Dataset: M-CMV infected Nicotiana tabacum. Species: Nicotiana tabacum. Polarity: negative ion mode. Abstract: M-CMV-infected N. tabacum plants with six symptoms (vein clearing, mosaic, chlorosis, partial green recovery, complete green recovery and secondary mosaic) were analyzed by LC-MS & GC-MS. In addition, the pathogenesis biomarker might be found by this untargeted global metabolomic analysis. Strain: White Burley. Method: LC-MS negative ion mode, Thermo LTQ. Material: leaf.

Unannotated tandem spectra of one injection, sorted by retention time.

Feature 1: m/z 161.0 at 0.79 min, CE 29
116.7; 100
160.9; 2

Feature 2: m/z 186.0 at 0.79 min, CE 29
91.7; 23
92.8; 18
121.7; 20
123.7; 53
124.9; 25
147.0; 48
147.9; 43
165.8; 42
167.0; 100
167.9; 62

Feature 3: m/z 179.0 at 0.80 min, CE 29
86.8; 3
88.9; 18
106.5; 3
112.7; 5
118.9; 15
130.9; 6
134.7; 100
142.9; 28
148.8; 5
160.9; 44

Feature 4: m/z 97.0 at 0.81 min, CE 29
52.7; 100

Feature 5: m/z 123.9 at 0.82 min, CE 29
61.6; 100
79.6; 75
123.9; 10

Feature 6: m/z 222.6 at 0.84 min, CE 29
178.7; 100
186.0; 3
199.9; 6
204.8; 9
209.0; 19
210.7; 2
222.7; 18

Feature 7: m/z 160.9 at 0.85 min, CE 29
112.9; 2
116.7; 100
130.9; 3

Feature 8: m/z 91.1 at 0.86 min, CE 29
70.9; 1
71.9; 1
75.9; 1
89.3; 1
90.7; 100

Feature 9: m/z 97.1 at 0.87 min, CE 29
52.7; 2
96.7; 100

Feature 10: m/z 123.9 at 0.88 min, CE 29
61.7; 100
79.5; 80
123.9; 8

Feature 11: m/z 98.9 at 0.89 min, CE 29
54.6; 4
98.7; 100

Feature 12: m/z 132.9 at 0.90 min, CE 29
86.8; 1
88.8; 1
114.8; 38
132.8; 100

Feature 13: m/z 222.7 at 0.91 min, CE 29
178.8; 100
186.0; 5
199.9; 5
200.7; 3
204.1; 4
205.0; 10
208.9; 16
209.9; 6
222.8; 16

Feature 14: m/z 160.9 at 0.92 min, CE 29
88.9; 3
100.9; 5
112.8; 4
116.8; 100
130.9; 6
132.8; 4
143.0; 3

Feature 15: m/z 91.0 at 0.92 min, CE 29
70.9; 1
90.8; 100

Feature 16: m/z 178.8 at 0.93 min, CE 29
88.8; 9
118.9; 5
130.8; 3
134.8; 100
142.9; 11
161.0; 22

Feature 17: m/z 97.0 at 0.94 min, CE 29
52.7; 2
96.7; 100

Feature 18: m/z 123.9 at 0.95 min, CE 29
61.7; 100
79.6; 85
104.1; 2
104.9; 3
123.8; 8

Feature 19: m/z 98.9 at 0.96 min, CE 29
54.7; 4
98.7; 100

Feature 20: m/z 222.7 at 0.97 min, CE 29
177.0; 2
178.7; 100
186.0; 3
195.0; 2
199.7; 7
204.8; 10
209.0; 9
222.8; 15

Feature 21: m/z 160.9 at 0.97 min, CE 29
72.6; 2
84.8; 3
88.8; 3
96.9; 3
100.8; 5
112.9; 6
116.6; 100
131.1; 9
132.9; 3
142.9; 4

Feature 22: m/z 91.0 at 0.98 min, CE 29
89.9; 10
90.8; 100

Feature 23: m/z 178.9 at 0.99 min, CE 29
86.9; 2
88.8; 9
106.6; 2
118.9; 6
130.9; 3
134.7; 100
142.7; 11
148.9; 3
160.9; 21

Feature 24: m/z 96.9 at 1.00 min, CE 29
52.6; 3
96.8; 100

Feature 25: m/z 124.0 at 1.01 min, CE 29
61.7; 100
79.1; 16
79.7; 58
105.0; 4
123.9; 11

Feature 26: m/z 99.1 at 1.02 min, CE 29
54.7; 100

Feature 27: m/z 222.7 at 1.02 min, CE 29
160.9; 40
162.9; 5
178.2; 24
178.9; 100
180.9; 15
199.7; 6
204.9; 9
209.0; 14
209.9; 5
222.8; 15

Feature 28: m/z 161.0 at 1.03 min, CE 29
72.7; 4
88.8; 4
100.8; 9
112.8; 7
114.8; 3
116.9; 100
130.9; 13
132.9; 7
142.8; 5
160.9; 4

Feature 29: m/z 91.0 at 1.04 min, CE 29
89.0; 1
90.7; 100

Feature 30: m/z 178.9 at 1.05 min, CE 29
88.8; 9
112.8; 2
118.8; 8
130.8; 3
134.8; 100
142.9; 12
160.8; 24

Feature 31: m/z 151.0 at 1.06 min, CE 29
100.0; 3
150.9; 100

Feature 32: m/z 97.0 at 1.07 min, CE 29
52.8; 3
96.6; 100

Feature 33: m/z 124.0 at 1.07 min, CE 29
61.6; 100
79.6; 76
104.9; 6
124.0; 14

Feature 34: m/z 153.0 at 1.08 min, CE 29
50.7; 33
51.8; 61
99.9; 13
100.8; 22
107.9; 3
108.8; 12
132.8; 7
133.9; 3
134.9; 3
153.0; 100

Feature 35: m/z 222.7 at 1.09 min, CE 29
161.0; 7
178.6; 100
181.0; 4
185.9; 5
190.9; 3
204.1; 3
204.8; 4
209.1; 5
222.9; 12

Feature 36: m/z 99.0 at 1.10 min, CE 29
54.8; 3
98.8; 100

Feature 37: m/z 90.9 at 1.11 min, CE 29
60.9; 1
70.9; 1
90.8; 100

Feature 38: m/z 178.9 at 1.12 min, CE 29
88.7; 11
106.8; 3
112.9; 2
118.8; 10
130.9; 4
134.7; 100
142.9; 17
148.8; 2
160.5; 3
161.1; 25

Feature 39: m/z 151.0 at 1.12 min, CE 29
98.8; 3
99.9; 16
106.8; 2
118.9; 4
121.9; 9
130.9; 3
131.9; 3
132.9; 8
135.8; 2
150.9; 100

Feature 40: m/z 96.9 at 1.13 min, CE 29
52.6; 3
96.6; 100

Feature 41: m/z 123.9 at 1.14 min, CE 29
61.7; 100
79.0; 15
79.7; 61
105.0; 5
123.8; 12

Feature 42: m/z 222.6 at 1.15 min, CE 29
160.9; 3
177.0; 3
178.8; 100
199.8; 6
204.8; 4
208.9; 13
209.9; 3
210.8; 3

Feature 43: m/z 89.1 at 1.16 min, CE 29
58.9; 1
74.9; 1
88.8; 100

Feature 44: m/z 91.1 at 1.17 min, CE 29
73.0; 1
88.9; 1
90.8; 100

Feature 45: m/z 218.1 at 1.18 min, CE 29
120.8; 100

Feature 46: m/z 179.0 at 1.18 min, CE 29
86.9; 4
88.9; 14
118.9; 17
130.8; 5
134.7; 100
135.9; 5
143.0; 24
148.8; 5
160.9; 39
162.9; 38

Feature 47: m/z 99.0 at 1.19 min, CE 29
54.7; 5
98.7; 100

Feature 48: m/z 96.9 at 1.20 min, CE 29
52.6; 2
96.7; 100

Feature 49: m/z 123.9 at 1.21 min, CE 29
61.6; 100
79.1; 17
79.8; 62
104.9; 3
123.8; 14

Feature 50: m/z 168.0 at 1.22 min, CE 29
122.8; 3
123.9; 100
139.0; 2
147.9; 74
149.0; 3

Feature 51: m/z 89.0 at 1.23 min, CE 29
87.9; 16
88.9; 100

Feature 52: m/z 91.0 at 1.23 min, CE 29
89.0; 1
90.7; 100

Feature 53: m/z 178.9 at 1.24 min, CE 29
86.8; 3
88.8; 15
112.9; 3
118.8; 15
130.7; 5
134.7; 100
143.0; 29
148.9; 5
160.9; 39
162.9; 16

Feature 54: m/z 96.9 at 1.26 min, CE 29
52.8; 2
96.7; 100

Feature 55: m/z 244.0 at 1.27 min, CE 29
80.8; 5
95.7; 42
117.8; 67
118.9; 6
164.0; 61
165.1; 5
182.0; 6
198.0; 11
225.9; 100
227.0; 12

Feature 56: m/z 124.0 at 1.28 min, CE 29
61.7; 100
79.6; 84
104.9; 6
123.9; 14

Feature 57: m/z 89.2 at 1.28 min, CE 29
87.7; 6
88.7; 100

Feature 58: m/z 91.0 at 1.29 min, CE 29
89.7; 9
90.6; 100

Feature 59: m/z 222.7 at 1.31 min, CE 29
86.8; 3
134.9; 49
178.6; 100
179.3; 2
195.0; 2
199.9; 5
204.9; 4
208.9; 5
209.9; 3
222.9; 12

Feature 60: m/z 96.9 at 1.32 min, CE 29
52.7; 2
96.8; 100
